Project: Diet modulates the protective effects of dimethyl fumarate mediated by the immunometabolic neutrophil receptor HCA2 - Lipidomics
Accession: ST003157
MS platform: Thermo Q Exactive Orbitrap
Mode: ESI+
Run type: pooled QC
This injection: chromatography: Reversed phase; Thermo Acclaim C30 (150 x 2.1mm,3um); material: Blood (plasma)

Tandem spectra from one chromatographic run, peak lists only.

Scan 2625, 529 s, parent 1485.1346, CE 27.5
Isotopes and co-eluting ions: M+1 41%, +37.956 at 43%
**very strong, > 50 %** 184.0739
**weak, ≤ 4 %** 1383.1046 / 473.6601 / 413.9066 / 155.0359 / 116.8923

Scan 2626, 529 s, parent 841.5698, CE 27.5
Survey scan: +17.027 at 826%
**very strong, > 50 %** 184.0749 / 91.9536 / 91.9480
**strong, 15–50 %** 666.1929 / 644.2590 / 544.7694 / 448.6830 / 331.7383 / 208.1714 / 176.0480 / 61.9985

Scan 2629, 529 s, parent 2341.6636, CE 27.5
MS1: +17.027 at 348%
**very strong, > 50 %** 184.0738
**medium, 4–15 %** 1380.4409 / 1161.2581 / 1130.6683 / 980.4973 / 804.5483 / 621.4871 / 478.3274 / 379.1438 / 357.8827 / 309.1169 / 292.8761 / 198.0897 / 171.0308

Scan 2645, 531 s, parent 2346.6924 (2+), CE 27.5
**very strong, > 50 %** 782.5717
**strong, 15–50 %** 1564.1335 / 804.5542 / 783.5749
**medium, 4–15 %** 1565.1431 / 805.5577 / 796.5874 / 746.4912 / 745.4782 / 622.4906 / 621.4857
**weak, ≤ 4 %** 806.5593 / 782.4218 / 623.5002

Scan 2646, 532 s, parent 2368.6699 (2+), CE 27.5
**very strong, > 50 %** 804.5537 / 745.4804 / 621.4874
**strong, 15–50 %** 805.5588 / 622.4915
**medium, 4–15 %** 1587.1100 / 1586.1224 / 796.5949 / 746.4845 / 599.5062
**weak, ≤ 4 %** 782.5721 / 489.2413

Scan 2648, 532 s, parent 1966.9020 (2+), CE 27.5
**very strong, > 50 %** 804.5541 / 745.4811 / 621.4876
**strong, 15–50 %** 805.5577 / 782.5719 / 746.4807 / 622.4898
**medium, 4–15 %** 1587.1256 / 1586.1163 / 1564.1411 / 806.5630 / 783.5781 / 599.5100 / 526.3316

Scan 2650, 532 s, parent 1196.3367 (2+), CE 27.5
**very strong, > 50 %** 745.4793 / 622.4893 / 621.4869
**strong, 15–50 %** 805.5541 / 804.5527 / 746.4818
**medium, 4–15 %** 994.8232 / 987.6740 / 623.4971 / 621.5878 / 599.5089 / 489.2422 / 313.2761 / 226.7803

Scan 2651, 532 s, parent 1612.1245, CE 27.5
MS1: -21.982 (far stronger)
**very strong, > 50 %** 647.5048 / 621.4862
**strong, 15–50 %** 830.5746 / 804.5575 / 771.4976 / 745.4789 / 184.0738 / 146.9817
**medium, 4–15 %** 1191.8314 / 987.8508 / 599.4999 / 423.7519 / 296.6473 / 198.0890

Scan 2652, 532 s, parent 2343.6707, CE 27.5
**very strong, > 50 %** 621.4851 / 184.0738
**strong, 15–50 %** 804.5565 / 745.4888
**medium, 4–15 %** 1647.7145 / 1280.9512 / 805.5618 / 782.5790 / 746.4799 / 745.6059 / 644.7254 / 622.4894 / 473.5793 / 185.0774

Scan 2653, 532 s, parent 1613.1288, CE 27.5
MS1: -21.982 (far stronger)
**very strong, > 50 %** 648.5047 / 647.5040 / 622.4904 / 621.4886 / 146.9823
**strong, 15–50 %** 830.5688 / 804.5546 / 771.4904 / 746.4901 / 745.4862 / 184.0737
**medium, 4–15 %** 1177.0104 / 805.5604 / 198.0894

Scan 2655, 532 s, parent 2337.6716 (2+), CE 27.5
**very strong, > 50 %** 804.5519 / 782.5725 / 621.4875
**strong, 15–50 %** 805.5667 / 784.5767 / 783.5818 / 745.4846 / 550.6223
**medium, 4–15 %** 622.4900 / 552.0197 / 453.1340 / 443.3929 / 368.0615

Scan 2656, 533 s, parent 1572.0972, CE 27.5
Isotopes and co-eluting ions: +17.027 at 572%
**very strong, > 50 %** 184.0739
**weak, ≤ 4 %** 647.5067 / 125.0000

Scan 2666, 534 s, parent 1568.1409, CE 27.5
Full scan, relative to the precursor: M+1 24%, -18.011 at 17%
**very strong, > 50 %** 184.0739
**strong, 15–50 %** 185.0775
**medium, 4–15 %** 186.0784
**weak, ≤ 4 %** 125.0001

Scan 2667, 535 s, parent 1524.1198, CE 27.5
**very strong, > 50 %** 184.0739
**weak, ≤ 4 %** 782.5704 / 125.0002

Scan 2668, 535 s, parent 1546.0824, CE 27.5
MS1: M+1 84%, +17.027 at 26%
**very strong, > 50 %** 184.0739
**strong, 15–50 %** 621.4870
**medium, 4–15 %** 804.5543 / 745.4826
**weak, ≤ 4 %** 782.5755 / 599.5121 / 146.9818 / 124.9998

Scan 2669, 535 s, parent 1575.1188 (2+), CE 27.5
**very strong, > 50 %** 804.5533 / 621.4865
**strong, 15–50 %** 805.5563 / 783.5783 / 782.5709 / 746.4835 / 745.4800 / 622.4909
**medium, 4–15 %** 1185.3599 / 806.5635 / 599.5112 / 526.3287 / 478.3334 / 313.2762

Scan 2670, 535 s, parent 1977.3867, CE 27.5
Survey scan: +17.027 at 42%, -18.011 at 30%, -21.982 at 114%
**very strong, > 50 %** 621.4873
**strong, 15–50 %** 804.5501 / 745.4819 / 622.4905 / 184.0741
**medium, 4–15 %** 1729.2975 / 805.5642 / 746.4847 / 599.5088 / 526.3328 / 313.2742 / 198.0888 / 146.9816
**weak, ≤ 4 %** 1717.6768

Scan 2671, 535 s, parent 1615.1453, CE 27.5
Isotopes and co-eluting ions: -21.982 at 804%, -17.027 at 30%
**very strong, > 50 %** 184.0739
**medium, 4–15 %** 648.5091 / 647.5053 / 622.4954 / 621.4885 / 185.0768 / 146.9821
**weak, ≤ 4 %** 746.4846 / 649.5110 / 623.4973 / 198.0891 / 125.0003

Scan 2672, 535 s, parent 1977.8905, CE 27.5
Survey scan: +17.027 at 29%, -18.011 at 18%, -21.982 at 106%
**very strong, > 50 %** 621.4872
**strong, 15–50 %** 804.5549 / 745.4803 / 622.4904 / 184.0740 / 146.9822
**medium, 4–15 %** 805.5565 / 746.4861 / 599.5089 / 489.2377 / 313.2750 / 198.0895
**weak, ≤ 4 %** 647.5026 / 478.3317

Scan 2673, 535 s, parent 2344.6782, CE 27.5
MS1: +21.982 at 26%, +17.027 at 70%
**very strong, > 50 %** 184.0741
**strong, 15–50 %** 804.5488 / 745.4847 / 622.4918 / 621.4849
**medium, 4–15 %** 1967.2872 / 1348.6575 / 806.2358 / 805.5645 / 746.4844 / 647.5027 / 571.4731 / 198.0894 / 185.0767

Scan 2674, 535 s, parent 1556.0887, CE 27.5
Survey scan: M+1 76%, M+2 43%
**very strong, > 50 %** 184.0739
**weak, ≤ 4 %** 1272.1765 / 886.7720 / 353.7653 / 294.7411 / 249.0735 / 124.9998

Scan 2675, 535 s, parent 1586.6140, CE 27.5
**very strong, > 50 %** 621.4871
**strong, 15–50 %** 804.5544 / 745.4808 / 146.9822
**medium, 4–15 %** 622.4919 / 599.5043
**weak, ≤ 4 %** 805.5575 / 746.4778 / 489.2379 / 313.2729 / 198.0886 / 184.0733

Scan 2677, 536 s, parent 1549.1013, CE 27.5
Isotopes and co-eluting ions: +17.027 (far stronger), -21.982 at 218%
**very strong, > 50 %** 184.0739
**medium, 4–15 %** 1481.7727 / 623.4985 / 622.4908 / 621.4926 / 185.0773
**weak, ≤ 4 %** 1013.4593 / 755.1699 / 697.0219 / 334.7489 / 251.0477 / 246.2996 / 208.8393 / 124.9997

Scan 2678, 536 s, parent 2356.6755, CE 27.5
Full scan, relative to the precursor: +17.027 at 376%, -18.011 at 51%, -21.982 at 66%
**very strong, > 50 %** 621.4904 / 184.0739
**strong, 15–50 %** 804.5497 / 745.4846
**medium, 4–15 %** 1137.0781 / 1123.4230 / 1066.3978 / 805.5555 / 782.5687 / 763.5107 / 647.5015 / 622.4891 / 198.0896 / 185.0762

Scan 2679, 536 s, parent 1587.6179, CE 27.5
**very strong, > 50 %** 622.4907 / 621.4870
**strong, 15–50 %** 805.5569 / 804.5527 / 746.4843 / 745.4792 / 184.0738 / 146.9821
**medium, 4–15 %** 623.4984 / 600.5130 / 599.5037 / 313.2758 / 198.0899
**weak, ≤ 4 %** 647.5052

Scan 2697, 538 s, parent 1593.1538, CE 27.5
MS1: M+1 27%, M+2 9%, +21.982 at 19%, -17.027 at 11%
**very strong, > 50 %** 184.0739
**medium, 4–15 %** 186.0780 / 185.0774
**weak, ≤ 4 %** 198.0892 / 125.0002

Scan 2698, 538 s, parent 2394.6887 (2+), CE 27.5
**very strong, > 50 %** 830.5703 / 804.5530 / 745.4813 / 647.5036 / 621.4867
**strong, 15–50 %** 831.5770 / 805.5605 / 771.4939 / 648.5079 / 622.4938
**medium, 4–15 %** 782.5689 / 780.5570 / 746.4867 / 721.4847

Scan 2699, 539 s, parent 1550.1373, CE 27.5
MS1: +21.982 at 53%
**very strong, > 50 %** 184.0739
**medium, 4–15 %** 185.0769
**weak, ≤ 4 %** 721.4836 / 621.4907 / 597.4893 / 146.9816 / 124.9998

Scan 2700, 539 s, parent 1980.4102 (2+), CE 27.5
**very strong, > 50 %** 830.5709 / 805.5573 / 804.5535 / 780.5527 / 745.4808 / 647.5035 / 622.4915 / 621.4883 / 597.4873
**strong, 15–50 %** 781.5565 / 771.4967 / 746.4822 / 721.4783 / 648.5028

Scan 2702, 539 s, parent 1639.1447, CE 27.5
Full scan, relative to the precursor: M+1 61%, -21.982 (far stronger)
**very strong, > 50 %** 648.5048 / 647.5031
**strong, 15–50 %** 772.5000 / 771.4995 / 184.0741 / 146.9816
**medium, 4–15 %** 1308.2755 / 1021.3546 / 954.7503 / 831.5778 / 830.5699 / 354.0284 / 305.6777 / 198.0884

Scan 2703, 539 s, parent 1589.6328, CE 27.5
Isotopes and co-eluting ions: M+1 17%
**very strong, > 50 %** 184.0739
**medium, 4–15 %** 648.5026 / 647.5026 / 146.9824
**weak, ≤ 4 %** 831.5717 / 780.5556 / 771.5014 / 722.4846 / 721.4792 / 621.4907 / 598.4941 / 597.4894 / 198.0888 / 124.9998

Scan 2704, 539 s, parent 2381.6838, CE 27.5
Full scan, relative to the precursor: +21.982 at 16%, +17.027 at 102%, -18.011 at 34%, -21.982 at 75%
**very strong, > 50 %** 184.0742
**strong, 15–50 %** 1031.4602 / 804.5583 / 771.4979 / 745.4763 / 721.4779 / 648.5123 / 647.5067 / 622.4893 / 621.4870 / 597.4858 / 198.0898
**medium, 4–15 %** 936.0075 / 780.5565

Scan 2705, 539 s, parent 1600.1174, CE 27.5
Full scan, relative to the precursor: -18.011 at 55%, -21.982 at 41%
**very strong, > 50 %** 184.0739
**strong, 15–50 %** 647.5011 / 621.4890 / 146.9819
**medium, 4–15 %** 935.1523 / 830.5735 / 597.4912 / 523.6479 / 508.4483 / 493.0260 / 400.1556 / 357.9746 / 347.8539 / 310.8551

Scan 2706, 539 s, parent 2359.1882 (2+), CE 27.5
**very strong, > 50 %** 830.5696 / 804.5538 / 780.5537 / 721.4815 / 621.4864 / 597.4871
**strong, 15–50 %** 831.5749 / 805.5569 / 781.5559 / 771.4960 / 745.4810 / 647.5035 / 622.4901 / 598.4893

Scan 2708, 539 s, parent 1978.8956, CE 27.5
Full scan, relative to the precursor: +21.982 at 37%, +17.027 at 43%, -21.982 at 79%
**very strong, > 50 %** 804.5576 / 647.5016 / 621.4871 / 597.4910 / 184.0741 / 146.9820
**strong, 15–50 %** 780.5522 / 771.4971 / 746.4860 / 745.4860 / 721.4868 / 648.5122 / 622.4967 / 198.0894

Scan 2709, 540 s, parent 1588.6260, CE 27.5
**very strong, > 50 %** 647.5031 / 184.0739
**strong, 15–50 %** 830.5707 / 780.5551 / 771.4966 / 721.4802 / 597.4876 / 146.9821
**medium, 4–15 %** 648.5074 / 622.4866 / 621.4875 / 598.4907 / 575.5083 / 198.0893

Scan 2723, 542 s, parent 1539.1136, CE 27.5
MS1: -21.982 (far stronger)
**very strong, > 50 %** 721.4807 / 598.4910 / 597.4871 / 184.0739 / 146.9822
**strong, 15–50 %** 781.5556 / 780.5540 / 722.4822 / 575.5043
**medium, 4–15 %** 576.5110 / 465.2386 / 198.0893
**weak, ≤ 4 %** 621.4865 / 125.0002

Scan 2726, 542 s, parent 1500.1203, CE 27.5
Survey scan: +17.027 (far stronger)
**very strong, > 50 %** 184.0739
**medium, 4–15 %** 185.0778
**weak, ≤ 4 %** 124.9999

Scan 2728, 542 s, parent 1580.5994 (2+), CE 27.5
**very strong, > 50 %** 1013.7667 / 599.4909 / 597.4856 / 519.8511 / 401.6468 / 309.0756 / 291.8899

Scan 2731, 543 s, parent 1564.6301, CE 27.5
**very strong, > 50 %** 184.0739
**weak, ≤ 4 %** 597.4885 / 146.9822 / 125.0001

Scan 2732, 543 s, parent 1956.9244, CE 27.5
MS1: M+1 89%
**very strong, > 50 %** 184.0738
**strong, 15–50 %** 721.4916 / 597.4907
**medium, 4–15 %** 1151.2900 / 780.5554 / 771.5057 / 621.4880 / 575.5092 / 508.3564 / 508.2902 / 367.9720 / 309.3473 / 198.0897 / 146.9818

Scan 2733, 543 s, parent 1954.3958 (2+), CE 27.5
**very strong, > 50 %** 780.5562 / 597.4903
**strong, 15–50 %** 2528.4968 / 1562.5466 / 1346.1538 / 830.5520 / 509.2552 / 475.8687 / 271.5976

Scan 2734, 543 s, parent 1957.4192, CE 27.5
**very strong, > 50 %** 184.0740
**medium, 4–15 %** 1582.0956 / 1339.7494 / 988.6724 / 780.6929 / 780.5568 / 729.2756 / 721.4818 / 647.5033 / 597.4910 / 527.7998 / 219.1637 / 185.0770 / 146.9817

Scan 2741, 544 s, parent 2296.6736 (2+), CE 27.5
**very strong, > 50 %** 780.5540 / 721.4805 / 597.4871
**strong, 15–50 %** 781.5563
**medium, 4–15 %** 1539.1166 / 1538.1195 / 772.5888 / 758.5739 / 722.4825 / 598.4902 / 575.5054

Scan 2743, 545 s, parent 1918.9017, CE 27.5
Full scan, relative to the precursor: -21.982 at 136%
**very strong, > 50 %** 780.5533 / 721.4811 / 597.4870 / 184.0739 / 146.9822
**strong, 15–50 %** 781.5557 / 722.4830 / 598.4907 / 575.5045
**medium, 4–15 %** 782.5590 / 599.4918 / 576.5082 / 465.2365 / 198.0893

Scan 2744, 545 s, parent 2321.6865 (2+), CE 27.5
**very strong, > 50 %** 780.5540 / 721.4802 / 597.4871
**strong, 15–50 %** 781.5552 / 722.4855 / 598.4942
**medium, 4–15 %** 830.5717 / 804.5536 / 782.5627 / 771.4949 / 745.4755 / 647.5051 / 621.4885 / 575.5046

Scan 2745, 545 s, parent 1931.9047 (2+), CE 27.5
**very strong, > 50 %** 781.5580 / 780.5537 / 721.4824 / 597.4874
**strong, 15–50 %** 782.5659 / 758.5739 / 722.4844 / 598.4913
**medium, 4–15 %** 830.5710 / 807.5722 / 806.5677 / 623.5042 / 599.4928 / 575.5036

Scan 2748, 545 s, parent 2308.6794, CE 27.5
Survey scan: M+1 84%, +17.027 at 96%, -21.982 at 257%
**very strong, > 50 %** 597.4868 / 184.0740
**strong, 15–50 %** 780.5574 / 721.4841 / 621.4902 / 575.5080
**medium, 4–15 %** 2146.9792 / 1567.4358 / 1358.6489 / 781.5589 / 722.4789 / 598.4902 / 478.3322 / 198.0896

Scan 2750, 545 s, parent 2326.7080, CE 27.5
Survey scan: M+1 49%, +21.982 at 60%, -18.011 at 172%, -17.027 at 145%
**very strong, > 50 %** 184.0738
**medium, 4–15 %** 758.5748 / 508.3981 / 185.0777
**weak, ≤ 4 %** 759.5620 / 584.0407 / 557.8824 / 484.7026 / 198.0902

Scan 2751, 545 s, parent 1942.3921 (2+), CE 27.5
**very strong, > 50 %** 780.5551 / 721.4778 / 597.4875
**strong, 15–50 %** 1599.8389 / 781.5592 / 647.5045 / 575.5095
**medium, 4–15 %** 2622.4492 / 1183.3085 / 508.5228 / 508.4568 / 446.2018

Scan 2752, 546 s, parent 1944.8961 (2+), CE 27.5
**very strong, > 50 %** 1186.8176 / 781.5557 / 780.5568 / 758.5701 / 721.4805 / 598.4863 / 597.4853 / 575.5038
**strong, 15–50 %** 1187.3202 / 876.5672 / 831.5863 / 782.5622 / 722.4850 / 623.5073

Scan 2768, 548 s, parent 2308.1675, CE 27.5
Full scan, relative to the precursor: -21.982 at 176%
**very strong, > 50 %** 780.5542 / 721.4773 / 597.4893 / 502.3316 / 184.0738
**strong, 15–50 %** 1156.8225 / 796.5222 / 777.5465 / 621.4905 / 598.4935 / 575.5057 / 503.3351 / 478.3326 / 198.0893

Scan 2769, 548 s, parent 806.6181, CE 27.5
**very strong, > 50 %** 184.0740
**strong, 15–50 %** 146.9822
**medium, 4–15 %** 623.5033 / 86.0967
**weak, ≤ 4 %** 601.5215 / 91.9510

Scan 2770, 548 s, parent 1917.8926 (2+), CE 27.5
**very strong, > 50 %** 780.5539 / 721.4806 / 597.4869
**strong, 15–50 %** 781.5571 / 722.4847 / 598.4907 / 575.5054
**medium, 4–15 %** 1538.1168 / 576.5095
**weak, ≤ 4 %** 1539.1156 / 782.5599 / 772.5865

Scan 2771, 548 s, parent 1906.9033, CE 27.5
**very strong, > 50 %** 184.0739
**strong, 15–50 %** 780.5528 / 721.4811 / 597.4868
**medium, 4–15 %** 781.5593 / 758.5714 / 722.4850 / 598.4888 / 575.5056 / 502.3335 / 198.0895 / 146.9823
**weak, ≤ 4 %** 576.5095 / 478.3304

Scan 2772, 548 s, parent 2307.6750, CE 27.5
**very strong, > 50 %** 597.4840 / 502.3298 / 478.3319 / 198.0900 / 184.0742
**strong, 15–50 %** 1156.8324 / 820.5171 / 796.5241 / 781.5640 / 780.5598 / 721.4785 / 575.5067 / 503.3356 / 479.3364

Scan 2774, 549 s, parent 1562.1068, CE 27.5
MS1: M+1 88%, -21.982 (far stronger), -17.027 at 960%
**very strong, > 50 %** 621.4905 / 184.0741
**strong, 15–50 %** 1039.7968 / 735.1998 / 721.4680 / 597.4894 / 554.2919 / 352.3784 / 311.4109 / 300.9602 / 167.2948 / 146.9817
**medium, 4–15 %** 257.9295 / 229.8407

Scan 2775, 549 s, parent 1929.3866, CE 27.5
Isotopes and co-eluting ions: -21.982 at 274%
**very strong, > 50 %** 780.5544 / 721.4810 / 597.4869 / 502.3310 / 478.3312 / 184.0742 / 146.9824
**strong, 15–50 %** 778.0428 / 621.4863 / 575.5056 / 504.3453 / 503.3342 / 479.3354 / 198.0895

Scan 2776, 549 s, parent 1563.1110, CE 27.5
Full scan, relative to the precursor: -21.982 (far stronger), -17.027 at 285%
**very strong, > 50 %** 184.0736
**strong, 15–50 %** 780.5538 / 721.4850 / 597.4896 / 146.9824
**medium, 4–15 %** 1157.1768 / 805.5663 / 621.4916 / 576.5150 / 575.5066 / 512.1319 / 316.2628 / 193.5587 / 183.6690

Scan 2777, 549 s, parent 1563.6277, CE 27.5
**very strong, > 50 %** 184.0739
**strong, 15–50 %** 780.5636 / 721.4778 / 597.4895 / 146.9822
**medium, 4–15 %** 806.5703 / 747.4995 / 647.5003 / 623.5021 / 622.4869 / 621.4924 / 598.4914 / 575.5058 / 198.0891

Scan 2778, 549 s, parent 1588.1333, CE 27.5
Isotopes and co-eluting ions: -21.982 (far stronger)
**very strong, > 50 %** 597.4889 / 184.0735
**strong, 15–50 %** 1539.4139 / 1084.5327 / 882.8590 / 866.0591 / 721.4863 / 647.5089 / 455.8830 / 443.1575 / 146.9824
**medium, 4–15 %** 201.4685 / 196.4716 / 155.4254

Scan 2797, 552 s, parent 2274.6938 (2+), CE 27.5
**very strong, > 50 %** 758.5726
**strong, 15–50 %** 1516.1229 / 759.5754
**medium, 4–15 %** 3666.0024 / 1976.0177 / 1345.4989 / 625.2040 / 570.7233 / 492.9687 / 477.2817 / 471.6900 / 464.0456 / 414.8312 / 344.9454

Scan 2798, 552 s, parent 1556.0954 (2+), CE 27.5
**very strong, > 50 %** 502.3310
**strong, 15–50 %** 1556.0914 / 1177.8236 / 1177.3246 / 812.4902 / 575.5053 / 503.3344 / 478.3310
**medium, 4–15 %** 1164.8140 / 1164.3185 / 1068.7308 / 680.2432 / 504.3456 / 494.2336

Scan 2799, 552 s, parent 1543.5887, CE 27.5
**very strong, > 50 %** 184.0739
**medium, 4–15 %** 185.0773
**weak, ≤ 4 %** 125.0002

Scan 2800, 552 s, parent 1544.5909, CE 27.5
**very strong, > 50 %** 184.0739
**medium, 4–15 %** 185.0774
**weak, ≤ 4 %** 198.0896 / 186.0783 / 125.0002

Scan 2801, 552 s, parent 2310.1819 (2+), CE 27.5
**very strong, > 50 %** 780.5538 / 721.4804 / 597.4874
**strong, 15–50 %** 806.5690 / 781.5571 / 722.4828 / 598.4905
**medium, 4–15 %** 1539.1285 / 1538.1223 / 807.5709 / 782.5602 / 747.4952 / 623.5027 / 575.5062

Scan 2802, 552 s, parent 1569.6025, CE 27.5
**very strong, > 50 %** 184.0739
**medium, 4–15 %** 185.0773
**weak, ≤ 4 %** 785.5904 / 784.5871 / 502.3308 / 198.0895 / 125.0001

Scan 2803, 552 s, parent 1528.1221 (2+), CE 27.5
**very strong, > 50 %** 780.5521 / 758.5735 / 721.4796 / 597.4869 / 502.3309
**strong, 15–50 %** 1149.3527 / 1148.8368 / 781.5565 / 759.5792 / 722.4860 / 598.4934 / 575.5041 / 503.3333 / 478.3291

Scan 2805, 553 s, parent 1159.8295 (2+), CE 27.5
**very strong, > 50 %** 780.5543 / 721.4802 / 597.4871
**strong, 15–50 %** 781.5554 / 722.4821 / 598.4908 / 575.5043
**medium, 4–15 %** 576.5097
**weak, ≤ 4 %** 1600.3042 / 721.3500 / 508.2887 / 465.2413 / 198.0890

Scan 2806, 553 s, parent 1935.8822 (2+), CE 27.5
**very strong, > 50 %** 784.5824 / 780.5543 / 758.5698 / 597.4863 / 502.3298 / 478.3303
**strong, 15–50 %** 1556.6041 / 1177.3248 / 806.5690 / 785.5897 / 781.5590 / 759.5779 / 721.4832 / 575.5093

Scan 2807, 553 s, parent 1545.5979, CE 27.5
**very strong, > 50 %** 184.0739
**strong, 15–50 %** 185.0774
**medium, 4–15 %** 186.0782
**weak, ≤ 4 %** 198.0895 / 125.0002

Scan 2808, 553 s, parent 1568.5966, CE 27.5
**very strong, > 50 %** 184.0739
**medium, 4–15 %** 784.5872
**weak, ≤ 4 %** 185.0773 / 125.0002

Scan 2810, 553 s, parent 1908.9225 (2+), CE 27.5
**very strong, > 50 %** 780.5550 / 758.5714
**strong, 15–50 %** 1517.1292 / 1516.1526 / 784.5863 / 781.5527 / 759.5715 / 721.4744 / 597.4902
**medium, 4–15 %** 2067.5840 / 1597.5757 / 1542.1394 / 598.4979 / 575.5085

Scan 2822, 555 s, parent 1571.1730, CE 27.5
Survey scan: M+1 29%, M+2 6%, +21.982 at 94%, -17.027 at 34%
**very strong, > 50 %** 184.0739
**medium, 4–15 %** 186.0783 / 185.0774
**weak, ≤ 4 %** 786.5919 / 785.5931 / 502.3308 / 198.0895 / 125.0002

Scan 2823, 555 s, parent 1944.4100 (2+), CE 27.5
**very strong, > 50 %** 806.5699 / 780.5536 / 721.4805 / 623.5027 / 597.4873
**strong, 15–50 %** 807.5729 / 781.5566 / 748.4984 / 747.4963 / 722.4828 / 624.5062 / 598.4905 / 575.5047
**medium, 4–15 %** 601.5201

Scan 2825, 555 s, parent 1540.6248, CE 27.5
**very strong, > 50 %** 184.0739
**medium, 4–15 %** 598.4905 / 597.4862 / 146.9822
**weak, ≤ 4 %** 782.5665 / 780.5519 / 721.4827 / 502.3293 / 198.0893 / 125.0002

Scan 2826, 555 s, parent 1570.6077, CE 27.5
**very strong, > 50 %** 184.0739
**medium, 4–15 %** 185.0774
**weak, ≤ 4 %** 785.5901 / 198.0895 / 186.0782 / 125.0002

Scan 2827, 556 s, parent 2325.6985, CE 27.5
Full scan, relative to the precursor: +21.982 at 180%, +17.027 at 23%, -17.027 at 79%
**very strong, > 50 %** 184.0739
**strong, 15–50 %** 807.5735 / 806.5681 / 781.5550 / 780.5539 / 722.4863 / 721.4802 / 624.5068 / 623.5031 / 598.4899 / 597.4871
**medium, 4–15 %** 748.4992 / 747.4920 / 198.0892

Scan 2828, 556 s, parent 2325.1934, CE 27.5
**very strong, > 50 %** 781.5583 / 780.5544 / 721.4810 / 623.5026 / 598.4908 / 597.4876 / 184.0739
**strong, 15–50 %** 807.5712 / 806.5671 / 748.4986 / 747.4941 / 722.4822 / 624.5085 / 198.0897

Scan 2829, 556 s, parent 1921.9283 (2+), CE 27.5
**very strong, > 50 %** 784.5920 / 780.5552 / 758.5721 / 597.4886
**strong, 15–50 %** 1543.1418 / 806.5756 / 785.5983 / 782.5631 / 781.5561 / 759.5755 / 747.4981 / 722.4893 / 721.4843 / 598.4953

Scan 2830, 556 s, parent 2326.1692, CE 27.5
**very strong, > 50 %** 184.0739
**strong, 15–50 %** 780.5528 / 623.5017 / 598.4916 / 597.4872
**medium, 4–15 %** 807.5700 / 806.5719 / 781.5555 / 747.4965 / 722.4813 / 721.4785 / 624.5042 / 575.5074 / 198.0898

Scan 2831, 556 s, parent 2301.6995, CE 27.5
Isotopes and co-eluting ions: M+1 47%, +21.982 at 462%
**very strong, > 50 %** 184.0739
**medium, 4–15 %** 758.5709 / 721.4872 / 597.4893 / 185.0772
**weak, ≤ 4 %** 784.5905 / 780.5554 / 759.5748 / 598.4937 / 198.0901

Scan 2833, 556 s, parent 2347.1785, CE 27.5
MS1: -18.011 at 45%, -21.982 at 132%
**very strong, > 50 %** 780.5541 / 721.4731 / 623.4995 / 597.4875 / 184.0739
**strong, 15–50 %** 806.5757 / 747.5010 / 722.4883 / 624.5081 / 621.4884 / 598.4924 / 575.5076 / 508.2130 / 198.0891

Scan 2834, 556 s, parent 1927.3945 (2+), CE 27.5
**very strong, > 50 %** 3386.4741 / 1599.7209 / 957.2195 / 784.5915 / 780.5562 / 597.4926 / 502.3284
**strong, 15–50 %** 450.1199

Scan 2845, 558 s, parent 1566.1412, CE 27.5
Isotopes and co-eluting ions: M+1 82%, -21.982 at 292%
**very strong, > 50 %** 184.0739
**strong, 15–50 %** 146.9822
**medium, 4–15 %** 747.4948 / 721.4810 / 624.5063 / 623.5030 / 598.4900 / 597.4869
**weak, ≤ 4 %** 807.5750 / 806.5696 / 781.5555 / 748.4985 / 722.4832 / 198.0897

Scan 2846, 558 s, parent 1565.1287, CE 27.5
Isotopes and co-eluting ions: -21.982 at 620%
**very strong, > 50 %** 623.5028 / 597.4870 / 146.9822
**strong, 15–50 %** 807.5701 / 806.5698 / 780.5533 / 748.4993 / 747.4961 / 721.4814 / 624.5060 / 601.5212 / 598.4911 / 575.5047 / 184.0739

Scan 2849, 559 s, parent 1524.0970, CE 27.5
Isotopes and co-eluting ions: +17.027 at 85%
**very strong, > 50 %** 184.0739
**weak, ≤ 4 %** 784.5888 / 125.0001

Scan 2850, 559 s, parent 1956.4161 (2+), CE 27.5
**very strong, > 50 %** 806.5688 / 780.5543 / 747.4952 / 623.5027 / 597.4879
**strong, 15–50 %** 807.5705 / 781.5543 / 721.4808 / 624.5063
**medium, 4–15 %** 748.4957 / 722.4792 / 601.5195 / 598.4927 / 575.5067

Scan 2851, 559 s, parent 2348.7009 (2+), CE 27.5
**very strong, > 50 %** 806.5702 / 780.5541 / 747.4974 / 623.5029
**strong, 15–50 %** 807.5738 / 781.5547 / 721.4807 / 624.5071 / 597.4865
**medium, 4–15 %** 1564.1205 / 748.4991 / 722.4783 / 601.5239 / 598.4917

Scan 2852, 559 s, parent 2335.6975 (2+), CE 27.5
**very strong, > 50 %** 806.5710 / 780.5536 / 721.4806 / 623.5041 / 597.4857
**strong, 15–50 %** 807.5653 / 781.5627 / 747.4950 / 722.4861
**medium, 4–15 %** 1564.1327 / 748.5012 / 624.5013 / 598.4899 / 575.5063

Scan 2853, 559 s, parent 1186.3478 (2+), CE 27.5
**very strong, > 50 %** 806.5691 / 747.4960 / 624.5065 / 623.5032
**strong, 15–50 %** 807.5747 / 781.5596 / 780.5555 / 748.4995 / 722.4817 / 721.4820 / 601.5222 / 598.4894 / 597.4869
**medium, 4–15 %** 575.5069
